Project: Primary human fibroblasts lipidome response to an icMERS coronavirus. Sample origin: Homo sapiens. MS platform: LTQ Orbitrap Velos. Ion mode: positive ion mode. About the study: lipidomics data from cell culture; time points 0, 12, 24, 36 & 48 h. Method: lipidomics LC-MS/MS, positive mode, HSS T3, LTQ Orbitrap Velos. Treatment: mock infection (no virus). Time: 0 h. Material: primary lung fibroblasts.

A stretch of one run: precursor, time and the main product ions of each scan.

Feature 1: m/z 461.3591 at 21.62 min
mz <- c(401.3823, 403.4232, 405.3959, 415.3326, 418.3052, 419.3424, 425.6964, 443.4256, 444.4567, 452.9013)
h <- c(9, 11, 24, 9, 39, 11, 13, 100, 43, 21)

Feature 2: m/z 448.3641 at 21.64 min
mz <- c(141.1446, 171.0908, 308.3026, 371.1284, 402.4949, 403.3407, 430.4722, 431.4319, 432.2318)
h <- c(6, 100, 7, 21, 8, 54, 25, 8, 6)

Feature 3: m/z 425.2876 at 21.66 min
mz <- c(226.2213, 293.2950, 303.3641, 351.3993, 365.3681, 367.3838, 369.3614, 389.4366, 407.2881, 408.4418)
h <- c(15, 18, 16, 14, 47, 12, 21, 15, 100, 94)

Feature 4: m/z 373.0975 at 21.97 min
mz <- c(135.0820, 149.0592, 263.7164, 268.9954, 283.2620, 285.0105, 286.0099, 287.0066, 313.8511, 357.0674)
h <- c(5, 10, 5, 25, 8, 10, 6, 53, 5, 100)

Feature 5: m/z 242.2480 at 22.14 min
mz <- c(128.1124, 130.1100, 182.0374, 183.1401, 196.2057, 200.1684, 201.1535, 215.2004, 217.9756, 225.2275)
h <- c(6, 9, 15, 17, 12, 100, 20, 6, 6, 36)

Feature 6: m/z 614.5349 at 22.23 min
mz <- c(140.1002, 363.3193, 460.4416, 475.4325, 476.4657, 501.5215, 502.4502, 503.4698, 596.4427, 597.5724)
h <- c(4, 5, 11, 51, 4, 10, 100, 17, 4, 10)

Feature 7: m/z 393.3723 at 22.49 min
mz <- c(109.0711, 123.1582, 151.1051, 165.1080, 191.1874, 233.2579, 337.2116, 357.4026, 375.3783, 376.3824)
h <- c(13, 8, 16, 7, 11, 15, 10, 7, 100, 36)

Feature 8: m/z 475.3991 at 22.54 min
mz <- c(209.1494, 321.3208, 363.3272, 364.4071, 403.4408, 460.4312)
h <- c(5, 26, 100, 6, 8, 19)

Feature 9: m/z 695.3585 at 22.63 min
mz <- c(563.5137, 594.6553, 611.4667, 632.6672, 635.4092, 660.4293, 676.7222, 677.6616, 678.5513, 687.0940)
h <- c(46, 68, 49, 53, 56, 53, 100, 91, 93, 80)

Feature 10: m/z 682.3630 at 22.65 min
mz <- c(393.0863, 525.1798, 581.2422, 637.3051)
h <- c(4, 15, 100, 51)

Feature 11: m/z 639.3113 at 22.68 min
mz <- c(393.0865, 394.0897, 395.0917, 526.1837, 527.1861, 582.2454, 583.2482, 639.3110)
h <- c(5, 8, 7, 15, 30, 22, 100, 15)

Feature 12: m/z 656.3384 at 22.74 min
mz <- c(239.7838, 292.2015, 293.2051, 376.2596, 377.2622, 383.6501, 507.8748, 551.5717, 611.4241, 641.7633)
h <- c(5, 40, 28, 79, 100, 5, 4, 5, 7, 5)

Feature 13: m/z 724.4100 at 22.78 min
mz <- c(321.3583, 485.6625, 618.2798, 626.1884, 664.4159, 675.5526, 701.6604, 706.6396, 707.5683, 716.2111)
h <- c(52, 35, 37, 74, 37, 100, 39, 95, 84, 72)

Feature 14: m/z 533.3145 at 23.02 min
mz <- c(379.3678, 392.4162, 444.1112, 473.3349, 475.4678, 488.5096, 497.3679, 515.5603, 516.5311, 525.0619)
h <- c(21, 31, 25, 37, 34, 26, 28, 100, 50, 41)

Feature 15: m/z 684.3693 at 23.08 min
mz <- c(355.1429, 429.0623, 569.4625, 593.4697, 638.4406, 639.4178, 649.5651, 652.4673, 666.4740, 667.6031)
h <- c(16, 73, 42, 8, 19, 100, 9, 10, 37, 11)

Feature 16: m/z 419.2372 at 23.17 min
mz <- c(116.9976, 193.0741, 219.1339, 221.1305, 297.2004, 363.3034, 401.3514)
h <- c(31, 20, 8, 46, 100, 11, 18)

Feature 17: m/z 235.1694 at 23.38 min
mz <- c(118.1112, 137.1134, 165.1317, 175.1261, 175.9563, 179.0691, 200.0464, 207.1836, 217.1289, 218.1886)
h <- c(100, 12, 14, 9, 9, 34, 7, 7, 83, 11)

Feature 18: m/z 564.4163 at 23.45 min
mz <- c(480.4173, 481.4886, 508.4586, 509.4931, 546.4711, 547.4202)
h <- c(100, 14, 39, 7, 5, 7)

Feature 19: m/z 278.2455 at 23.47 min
mz <- c(123.0088, 132.0978, 140.1618, 146.1586, 218.1539, 219.0267, 237.1820, 242.1320, 260.2514, 261.2930)
h <- c(10, 13, 13, 18, 17, 14, 21, 39, 100, 29)

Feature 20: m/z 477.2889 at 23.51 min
mz <- c(102.1276, 284.3340, 365.2869, 465.8276)
h <- c(100, 5, 13, 5)

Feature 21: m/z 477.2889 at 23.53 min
mz <- c(363.3510, 364.4278, 365.3643, 389.4539, 393.1743, 417.3865, 421.3415, 441.4865, 459.4740, 460.4791)
h <- c(7, 7, 29, 7, 8, 13, 16, 9, 100, 26)

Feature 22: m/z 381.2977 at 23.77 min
mz <- c(112.9760, 126.8949, 277.3469, 321.3641, 325.1427, 335.3216, 363.3317, 364.2603)
h <- c(9, 21, 22, 5, 6, 4, 100, 6)

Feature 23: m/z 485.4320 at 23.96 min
mz <- c(360.3921, 399.9168, 401.2152, 410.0098, 425.2442, 427.4034, 429.3822, 441.2577, 467.3271, 468.4748)
h <- c(28, 19, 29, 12, 38, 25, 46, 24, 100, 45)

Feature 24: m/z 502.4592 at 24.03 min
mz <- c(140.0688, 363.3325, 389.3440, 390.3725, 391.4517, 484.3009, 485.3837, 502.4560)
h <- c(6, 40, 9, 100, 5, 5, 6, 41)

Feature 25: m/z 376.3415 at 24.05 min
mz <- c(82.9431, 85.0751, 94.9808, 113.0411, 130.9494, 275.2458, 302.2758, 331.3651, 358.4124, 359.2870)
h <- c(15, 12, 7, 34, 100, 6, 8, 8, 12, 6)

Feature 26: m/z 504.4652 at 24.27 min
mz <- c(140.1435, 141.1466, 341.3062, 364.3264, 390.3358, 391.3373, 392.3415, 443.2525, 461.2641, 504.4648)
h <- c(3, 2, 2, 2, 2, 5, 2, 4, 32, 100)

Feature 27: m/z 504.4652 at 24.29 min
mz <- c(365.4190, 390.4277, 391.4100, 392.4499, 443.3493, 444.3084, 461.3713, 462.3319, 486.4827, 487.3920)
h <- c(10, 13, 51, 26, 100, 8, 96, 7, 22, 8)

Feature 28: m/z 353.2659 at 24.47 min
mz <- c(95.0865, 109.0387, 111.0134, 123.0458, 137.0540, 151.0877, 165.0778, 191.1968, 193.1484, 335.3091)
h <- c(28, 69, 27, 67, 42, 89, 54, 56, 84, 100)

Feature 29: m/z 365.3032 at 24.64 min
mz <- c(97.1079, 109.1411, 243.1108, 295.3434, 305.3682, 307.2180, 323.1444, 329.3027, 347.3815, 348.3429)
h <- c(8, 7, 17, 7, 7, 12, 7, 15, 100, 14)

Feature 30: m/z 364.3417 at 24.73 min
mz <- c(96.9738, 248.3004, 276.3247, 317.3829, 318.3885, 319.3024, 322.3480, 329.3136, 346.4130, 347.3404)
h <- c(10, 9, 5, 6, 9, 7, 9, 5, 48, 100)

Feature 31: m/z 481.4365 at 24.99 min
mz <- c(341.3619, 350.1715, 407.4360, 421.3328, 423.3642, 425.3917, 435.4843, 445.4847, 463.3852, 464.3808)
h <- c(33, 6, 9, 39, 15, 12, 15, 11, 100, 68)

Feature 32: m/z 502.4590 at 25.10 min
mz <- c(140.0754, 363.3739, 364.4257, 377.3288, 389.3921, 390.3871, 391.4254, 439.2619, 484.4453, 485.4329)
h <- c(7, 44, 5, 6, 9, 100, 6, 4, 13, 17)

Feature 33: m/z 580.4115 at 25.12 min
mz <- c(301.2265, 302.1880, 496.4120, 497.4053, 524.4103)
h <- c(12, 4, 100, 9, 19)

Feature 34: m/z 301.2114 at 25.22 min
mz <- c(135.1069, 149.1281, 175.1693, 227.2331, 231.2152, 241.2015, 245.1368, 255.1800, 273.2456, 283.2573)
h <- c(22, 26, 22, 31, 46, 23, 29, 22, 30, 100)

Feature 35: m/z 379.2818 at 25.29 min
mz <- c(163.1243, 319.1765, 320.3091, 321.3015, 323.2785, 334.3358, 337.3079, 343.4099, 361.3231, 362.1475)
h <- c(6, 36, 8, 10, 23, 44, 6, 8, 100, 17)

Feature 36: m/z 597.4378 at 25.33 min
mz <- c(219.2000, 537.5368, 539.4814, 579.5350, 580.5090)
h <- c(5, 5, 5, 24, 100)

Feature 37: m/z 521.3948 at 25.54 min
mz <- c(265.0142, 389.4063, 405.3355, 437.3539, 459.4858, 461.3175, 463.3624, 476.5172, 503.4520, 504.4010)
h <- c(11, 11, 8, 13, 10, 43, 19, 14, 100, 56)

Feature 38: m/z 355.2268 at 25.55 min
mz <- c(266.9993, 285.0096, 295.1942, 296.1968, 313.2047, 326.3414, 327.3454, 355.2276)
h <- c(9, 24, 100, 5, 56, 11, 10, 48)

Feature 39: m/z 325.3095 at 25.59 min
mz <- c(132.1332, 182.1585, 195.1797, 249.3135, 251.1069, 266.2307, 284.1595, 294.3439, 299.2408, 309.2926)
h <- c(12, 17, 12, 13, 100, 36, 31, 11, 28, 66)

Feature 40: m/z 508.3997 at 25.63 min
mz <- c(307.2284, 445.4615, 463.3577, 490.4650, 491.4099)
h <- c(33, 100, 22, 23, 8)

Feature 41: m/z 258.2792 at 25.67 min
mz <- c(58.0320, 144.0836, 197.1422, 198.2190, 199.1082, 201.0945, 212.2686, 213.1341, 220.9240, 241.1210)
h <- c(10, 11, 6, 18, 16, 36, 7, 17, 17, 100)

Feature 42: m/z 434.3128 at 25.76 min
mz <- c(98.9839, 130.0864, 137.0007, 138.9926, 162.0087, 163.0040, 178.0274, 179.0353, 184.0728, 376.2576)
h <- c(29, 6, 32, 9, 82, 22, 100, 48, 12, 8)

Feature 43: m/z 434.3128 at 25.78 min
mz <- c(137.0175, 161.9322, 177.9908, 179.0314, 322.9644, 375.2935, 377.4235, 399.2183, 416.4235, 417.3423)
h <- c(24, 29, 100, 44, 32, 24, 20, 23, 80, 48)

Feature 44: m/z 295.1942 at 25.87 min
mz <- c(95.0854, 97.1008, 109.1009, 111.1166, 123.1170, 151.1481, 295.1940)
h <- c(2, 1, 2, 1, 2, 1, 100)

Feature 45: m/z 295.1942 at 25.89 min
mz <- c(123.0898, 137.1105, 151.1249, 155.1150, 179.1892, 193.2221, 207.2189, 235.1284, 259.2729, 277.2164)
h <- c(12, 9, 13, 8, 9, 9, 8, 8, 7, 100)

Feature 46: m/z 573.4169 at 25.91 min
mz <- c(295.0926, 317.1774, 425.4529, 426.4624, 487.3549, 488.3206, 513.3848, 514.4310, 515.3547, 555.4819)
h <- c(25, 37, 24, 82, 28, 27, 44, 34, 28, 100)

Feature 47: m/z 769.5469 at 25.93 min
mz <- c(221.2205, 333.8548, 377.9382, 399.7969, 598.3656, 635.2238, 717.2388, 739.2012, 761.1360, 761.7704)
h <- c(12, 15, 18, 18, 15, 31, 15, 16, 100, 43)

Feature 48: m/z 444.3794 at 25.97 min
mz <- c(282.7735, 285.3152, 325.3711, 381.3851, 384.3232, 386.4726, 399.4192, 426.4226, 427.3805, 428.2916)
h <- c(9, 9, 100, 21, 31, 12, 16, 43, 36, 8)

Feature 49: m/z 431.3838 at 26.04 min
mz <- c(149.0273, 163.0952, 173.0941, 191.0758, 198.1187, 209.1209, 226.1508, 228.1800, 244.0627, 320.9202)
h <- c(5, 12, 30, 7, 5, 13, 10, 21, 100, 4)

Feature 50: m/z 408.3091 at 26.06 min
mz <- c(220.1022, 221.1331, 222.1454, 249.1279, 250.1343, 266.1531, 362.3260, 363.2597, 390.3158, 406.4391)
h <- c(16, 95, 18, 36, 100, 73, 78, 55, 15, 23)

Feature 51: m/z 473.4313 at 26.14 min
mz <- c(347.3748, 362.3051, 376.4244, 415.2115, 417.3227, 418.1686, 428.5230, 455.4834, 456.5096, 457.4447)
h <- c(26, 14, 13, 26, 70, 15, 27, 100, 56, 15)

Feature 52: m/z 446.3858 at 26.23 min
mz <- c(283.1924, 373.3134, 389.2819, 391.4663, 410.3026, 411.2930, 428.3821, 429.4164, 430.1147, 437.4455)
h <- c(10, 19, 13, 9, 9, 20, 40, 100, 80, 20)

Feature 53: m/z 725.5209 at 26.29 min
mz <- c(333.6685, 341.2791, 356.0078, 399.8613, 591.1075, 627.7531, 673.2114, 708.6670, 717.0993, 717.7497)
h <- c(6, 7, 9, 7, 26, 6, 8, 8, 100, 54)

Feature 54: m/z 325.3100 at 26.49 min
mz <- c(95.0852, 97.1009, 109.1011, 111.0801, 123.1169, 129.0910, 137.1326, 149.1325, 157.1224, 325.3064)
h <- c(36, 31, 46, 26, 62, 39, 32, 23, 28, 100)

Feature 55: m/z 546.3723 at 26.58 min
mz <- c(461.2624, 464.3396, 483.3785, 487.3226, 488.3335, 501.6116, 504.7908, 511.3983, 528.4944, 529.4779)
h <- c(11, 5, 9, 100, 5, 6, 4, 7, 20, 57)

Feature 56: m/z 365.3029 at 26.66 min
mz <- c(109.0470, 123.0500, 151.0065, 165.1242, 205.1357, 305.2616, 307.3800, 323.3237, 329.3979, 347.3161)
h <- c(15, 18, 10, 14, 11, 12, 24, 10, 18, 100)

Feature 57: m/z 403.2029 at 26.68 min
mz <- c(283.3455, 291.2084, 329.3071, 347.1694, 348.1666, 385.3745, 386.2999)
h <- c(10, 7, 7, 100, 5, 16, 4)

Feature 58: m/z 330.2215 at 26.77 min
mz <- c(204.1816, 243.0146, 245.0917, 252.9952, 270.2146, 271.2392, 274.2958, 285.2732, 312.1555, 313.1418)
h <- c(10, 7, 7, 34, 100, 7, 12, 9, 63, 16)

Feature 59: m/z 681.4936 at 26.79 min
mz <- c(355.9074, 546.9097, 547.5110, 594.5112, 673.2260)
h <- c(5, 10, 5, 25, 100)

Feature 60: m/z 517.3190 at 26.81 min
mz <- c(323.1198, 374.1831, 391.1743, 431.9680, 435.5349, 443.4658, 457.5475, 459.4334, 461.4143, 499.4534)
h <- c(7, 7, 10, 8, 11, 12, 11, 14, 17, 100)
